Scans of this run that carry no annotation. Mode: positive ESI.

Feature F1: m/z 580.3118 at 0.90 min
ProductMz  RelativeIntensity
88.114  18.8
398.128  2.9
414.936  1.0
451.162  1.0
454.193  4.2
520.190  10.1
563.245  10.5
580.315  100.0

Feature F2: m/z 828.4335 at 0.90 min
ProductMz  RelativeIntensity
119.085  21.0
247.134  4.7
263.126  16.0
397.199  100.0
414.226  99.1
415.210  30.3
432.237  19.9
828.442  14.5

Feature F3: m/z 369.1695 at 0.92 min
ProductMz  RelativeIntensity
105.069  14.5
133.067  46.4
145.100  30.1
158.075  31.4
173.097  95.8
194.073  12.1
219.106  34.9
278.089  10.9
313.122  100.0
369.172  29.2

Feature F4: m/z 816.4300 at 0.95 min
ProductMz  RelativeIntensity
119.086  15.5
251.127  36.9
385.202  27.2
402.227  22.4
415.211  100.0
432.238  35.2
439.248  21.3
457.263  12.8
474.283  21.8
816.440  23.2

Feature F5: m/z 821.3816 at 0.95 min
ProductMz  RelativeIntensity
407.182  58.9
423.156  5.0
437.192  100.0
453.169  30.5
479.242  5.6
821.388  28.9

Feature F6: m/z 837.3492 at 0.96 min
ProductMz  RelativeIntensity
421.202  5.7
422.198  5.8
423.156  61.4
423.210  8.3
437.192  7.6
453.169  100.0
495.215  20.2

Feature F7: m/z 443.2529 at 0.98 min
ProductMz  RelativeIntensity
59.063  13.5
119.087  12.5
130.931  19.9
263.127  8.0
276.991  10.9
296.950  11.3
338.997  6.0
389.337  11.3
398.192  6.5
443.256  100.0

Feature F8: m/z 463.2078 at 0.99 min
ProductMz  RelativeIntensity
59.063  66.3
121.095  25.8
314.951  20.8
403.201  100.0

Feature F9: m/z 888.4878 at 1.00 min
ProductMz  RelativeIntensity
119.085  26.6
261.115  42.6
263.128  24.0
397.196  23.8
415.207  31.9
439.251  100.0
457.256  50.3
474.279  84.9
888.478  26.1
888.498  37.4

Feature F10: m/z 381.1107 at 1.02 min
ProductMz  RelativeIntensity
172.938  22.6
240.986  4.4
258.996  9.1
260.929  13.6
260.957  28.4
278.967  2.3
290.769  7.2
363.311  4.0
381.114  100.0

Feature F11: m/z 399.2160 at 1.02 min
ProductMz  RelativeIntensity
119.085  100.0
135.078  7.4
147.079  6.8
235.146  26.6
256.962  12.7
264.136  12.1
265.134  10.6
299.166  18.5
338.964  49.1
399.212  55.7

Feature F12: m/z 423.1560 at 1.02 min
ProductMz  RelativeIntensity
85.028  1.9
175.015  2.0
176.017  2.0
214.957  1.5
214.992  4.5
294.041  3.5
346.019  2.8
350.094  13.4
406.161  8.2
423.157  100.0

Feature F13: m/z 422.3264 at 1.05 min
ProductMz  RelativeIntensity
175.015  11.2
293.032  34.9
349.096  100.0
359.299  9.5
369.272  10.2
405.160  90.0
405.190  5.1
422.327  75.3

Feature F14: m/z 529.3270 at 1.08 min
ProductMz  RelativeIntensity
59.062  6.2
388.254  17.6
416.217  6.8
469.194  9.6
473.150  47.3
476.385  8.4
494.410  7.4
511.290  10.4
512.409  14.6
529.330  100.0

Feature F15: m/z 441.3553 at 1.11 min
ProductMz  RelativeIntensity
119.085  95.1
121.090  4.5
133.061  28.0
172.942  48.0
258.944  13.0
258.973  13.0
381.055  31.6
423.138  12.5
423.341  100.0

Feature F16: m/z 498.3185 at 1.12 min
ProductMz  RelativeIntensity
102.127  100.0
261.035  22.3
279.066  27.6
378.129  64.3
390.981  21.8
395.108  21.9
396.145  32.9
463.369  17.8
481.179  33.2
498.318  65.9

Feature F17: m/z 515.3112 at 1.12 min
ProductMz  RelativeIntensity
59.063  18.8
100.112  6.2
118.047  4.1
119.027  12.0
119.090  6.2
120.086  9.4
237.085  11.7
497.366  4.2
498.265  6.4
515.309  100.0

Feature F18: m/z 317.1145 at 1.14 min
ProductMz  RelativeIntensity
152.927  4.2
154.943  4.7
196.916  8.1
254.255  2.7
256.965  16.3
274.977  5.1
282.246  12.8
300.257  7.3
300.277  3.3
317.114  100.0

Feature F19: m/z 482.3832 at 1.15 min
ProductMz  RelativeIntensity
184.073  100.0
279.232  8.1
283.177  9.3
401.341  8.1
411.324  12.3
429.337  12.9
447.343  20.7
464.302  8.1
465.356  12.8
465.377  9.4

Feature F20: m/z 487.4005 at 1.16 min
ProductMz  RelativeIntensity
281.244  37.0
384.122  18.7
416.352  25.0
416.375  19.5
434.369  46.4
452.384  27.1
470.186  100.0
470.262  20.7
470.380  20.7
485.816  28.0

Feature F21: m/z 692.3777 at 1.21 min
ProductMz  RelativeIntensity
119.086  4.1
149.023  32.1
205.086  25.3
263.127  19.0
279.159  93.8
397.199  100.0
414.225  5.5
692.380  6.6

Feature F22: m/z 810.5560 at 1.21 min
ProductMz  RelativeIntensity
263.127  6.7
397.201  71.9
414.227  4.8
793.529  11.7
810.557  100.0

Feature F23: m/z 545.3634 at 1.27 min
ProductMz  RelativeIntensity
86.098  4.3
104.107  17.1
105.111  4.7
125.000  5.7
184.073  100.0
185.077  24.5
527.331  36.0

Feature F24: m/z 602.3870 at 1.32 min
ProductMz  RelativeIntensity
104.108  7.2
184.074  13.8
479.182  4.4
486.279  5.1
542.309  4.5
544.338  100.0
602.387  9.6

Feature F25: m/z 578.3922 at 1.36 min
ProductMz  RelativeIntensity
184.073  13.2
502.332  6.4
520.338  100.0
578.395  10.8

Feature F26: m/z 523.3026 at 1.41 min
ProductMz  RelativeIntensity
104.108  2.1
105.112  0.9
125.002  0.8
184.073  6.3
185.075  3.4
186.079  2.6
504.333  1.8
505.330  3.1
520.354  0.8
523.302  100.0

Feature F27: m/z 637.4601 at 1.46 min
ProductMz  RelativeIntensity
133.085  4.3
292.235  5.5
517.347  3.9
559.348  2.4
559.373  3.8
577.375  21.4
595.370  2.5
619.432  7.2
620.434  23.8
637.459  100.0

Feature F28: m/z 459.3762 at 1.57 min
ProductMz  RelativeIntensity
89.060  4.8
121.065  7.9
133.085  7.6
165.091  7.1
166.093  4.7
248.210  5.3
292.236  8.0
315.180  28.0
316.184  40.1
442.325  100.0

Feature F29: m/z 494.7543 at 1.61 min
ProductMz  RelativeIntensity
147.022  12.3
165.030  13.0
183.042  20.5
184.075  12.6
229.004  55.7
435.173  100.0
476.303  16.3
477.215  98.9
477.247  11.2
477.369  22.4

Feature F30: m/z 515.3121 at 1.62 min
ProductMz  RelativeIntensity
104.108  12.0
162.948  2.7
313.274  4.8
419.185  2.8
431.184  5.3
475.214  3.1
478.258  2.9
478.330  16.7
485.778  6.2
515.313  100.0

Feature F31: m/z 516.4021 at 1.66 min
ProductMz  RelativeIntensity
104.108  15.7
121.065  7.8
133.087  9.3
165.091  9.9
261.222  10.8
305.250  16.9
359.206  43.8
478.333  8.3
479.332  10.4
499.363  100.0

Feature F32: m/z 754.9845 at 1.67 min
ProductMz  RelativeIntensity
104.108  6.4
184.073  8.0
386.058  3.6
427.366  4.3
459.248  16.4
478.326  9.1
494.759  3.6
496.338  61.2
518.322  85.1
754.988  100.0

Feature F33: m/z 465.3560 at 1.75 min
ProductMz  RelativeIntensity
167.109  70.5
209.079  94.6
224.172  61.3
315.146  96.8
345.202  60.8
345.249  60.8
412.323  83.1
430.349  96.2
448.186  69.3
465.361  100.0

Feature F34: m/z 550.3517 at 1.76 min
ProductMz  RelativeIntensity
119.086  49.7
133.065  9.6
184.074  56.3
237.163  33.5
279.122  5.1
297.135  9.3
309.133  13.9
399.214  4.2
413.198  11.1
533.290  100.0

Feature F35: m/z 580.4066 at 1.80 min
ProductMz  RelativeIntensity
184.073  13.0
504.345  5.6
522.354  100.0
580.398  15.4

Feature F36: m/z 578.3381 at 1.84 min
ProductMz  RelativeIntensity
88.113  27.3
184.073  5.1
435.161  7.2
435.180  7.1
457.204  18.5
475.210  7.6
491.232  5.8
518.257  19.3
519.305  6.4
578.336  100.0

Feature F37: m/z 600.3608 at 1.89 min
ProductMz  RelativeIntensity
59.061  8.4
184.072  13.6
319.195  100.0
320.196  51.2
337.204  35.0
338.200  6.4
359.085  5.3
480.159  6.1
583.237  10.2
600.364  69.0

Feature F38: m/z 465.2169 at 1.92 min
ProductMz  RelativeIntensity
119.086  12.5
197.071  11.1
220.125  36.7
223.147  15.6
235.148  100.0
237.163  32.0
281.111  11.3
299.119  11.6
313.132  11.3
331.147  55.0

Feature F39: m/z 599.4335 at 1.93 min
ProductMz  RelativeIntensity
219.176  4.2
319.195  100.0
337.204  21.5
526.291  6.5
599.434  69.0

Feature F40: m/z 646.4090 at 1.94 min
ProductMz  RelativeIntensity
104.106  1.8
184.074  31.0
347.232  2.8
463.296  2.7
586.279  10.9
586.327  2.5
608.317  3.2
644.321  3.6
646.407  100.0

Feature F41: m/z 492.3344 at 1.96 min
ProductMz  RelativeIntensity
165.030  9.4
183.042  15.3
229.002  40.1
230.006  12.2
377.090  9.2
380.110  7.0
433.153  12.8
435.169  21.0
436.172  100.0
475.199  10.8

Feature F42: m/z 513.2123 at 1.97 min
ProductMz  RelativeIntensity
457.151  100.0
513.212  27.2

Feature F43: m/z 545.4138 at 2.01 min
ProductMz  RelativeIntensity
184.078  12.8
340.284  15.2
355.221  6.7
433.150  9.8
485.258  7.8
486.273  71.9
489.144  18.3
489.220  13.1
527.256  10.8
545.412  100.0

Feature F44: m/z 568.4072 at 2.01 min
ProductMz  RelativeIntensity
184.072  12.5
492.347  8.0
510.356  100.0
568.405  14.5

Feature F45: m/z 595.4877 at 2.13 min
ProductMz  RelativeIntensity
184.073  100.0
185.076  40.4
475.314  17.0
498.071  39.4
535.360  66.1
559.466  26.4
560.466  46.0
577.416  23.6
577.477  65.5
595.485  46.3

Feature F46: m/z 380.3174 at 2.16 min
ProductMz  RelativeIntensity
114.071  1.7
149.028  3.8
156.140  8.0
174.148  22.3
195.119  7.8
251.049  5.1
320.203  12.2
327.203  2.9
363.309  13.7
380.318  100.0

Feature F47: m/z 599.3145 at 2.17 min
ProductMz  RelativeIntensity
69.048  17.3
111.094  7.3
119.084  17.0
163.113  8.9
219.170  63.5
219.185  10.3
277.110  17.3
411.174  28.1
470.218  15.1
531.265  100.0

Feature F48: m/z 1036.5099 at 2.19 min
ProductMz  RelativeIntensity
397.200  5.9
531.273  100.0
548.300  46.7
1036.507  31.6

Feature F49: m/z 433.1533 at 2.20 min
ProductMz  RelativeIntensity
147.115  4.2
223.051  6.9
244.996  5.3
271.207  6.3
279.107  5.1
279.118  9.8
321.029  24.0
335.172  7.2
377.098  35.9
433.155  100.0

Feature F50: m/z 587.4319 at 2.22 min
ProductMz  RelativeIntensity
318.265  13.7
428.759  18.9
429.257  32.5
531.119  20.2
534.456  10.1
552.462  23.2
553.268  18.5
556.888  12.9
557.376  10.3
587.433  100.0

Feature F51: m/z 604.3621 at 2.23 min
ProductMz  RelativeIntensity
74.098  43.4
119.084  32.7
184.071  17.4
435.167  21.4
487.242  28.3
487.284  100.0
531.286  11.8
546.327  12.0
546.347  91.9
604.361  91.4

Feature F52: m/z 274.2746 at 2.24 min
ProductMz  RelativeIntensity
239.166  100.0

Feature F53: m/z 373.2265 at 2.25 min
ProductMz  RelativeIntensity
133.070  5.6
295.195  100.0
313.201  60.1
355.213  24.0
355.235  11.4
355.270  4.6
356.108  6.9
373.224  18.7

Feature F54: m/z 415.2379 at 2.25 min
ProductMz  RelativeIntensity
295.194  100.0
313.210  41.3
355.214  38.2
373.225  14.4
415.234  8.3

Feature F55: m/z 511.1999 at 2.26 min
ProductMz  RelativeIntensity
184.070  5.6
391.133  3.3
420.772  4.6
455.132  32.5
473.143  4.9
511.200  100.0

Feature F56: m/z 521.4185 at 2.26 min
ProductMz  RelativeIntensity
184.070  18.7
279.233  10.4
341.181  10.2
358.162  10.4
449.372  11.7
485.384  18.2
503.339  15.5
503.410  44.8
504.403  12.4
521.418  100.0

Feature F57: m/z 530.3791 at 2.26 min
ProductMz  RelativeIntensity
341.305  18.0
347.314  5.5
471.301  41.9
530.377  100.0

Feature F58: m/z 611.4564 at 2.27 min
ProductMz  RelativeIntensity
295.193  100.0
313.205  44.0
355.212  11.7
524.366  5.6
551.434  93.1
558.460  5.5
569.446  18.0
576.460  8.8
594.477  5.4
611.455  19.1

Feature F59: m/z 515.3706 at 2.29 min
ProductMz  RelativeIntensity
247.166  21.2
265.177  23.4
273.182  14.4
291.191  10.2
411.174  12.8
453.192  4.3
455.195  3.2
462.403  3.1
471.201  2.8
515.371  100.0

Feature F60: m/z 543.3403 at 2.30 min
ProductMz  RelativeIntensity
104.107  6.0
209.045  2.1
341.297  2.0
423.247  1.5
473.146  5.6
483.175  2.4
490.422  3.2
506.359  12.6
513.815  6.6
543.343  100.0

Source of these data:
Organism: Homo sapiens
Time: visit 3
Clinical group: metabolic syndrome
Material: plasma
Study: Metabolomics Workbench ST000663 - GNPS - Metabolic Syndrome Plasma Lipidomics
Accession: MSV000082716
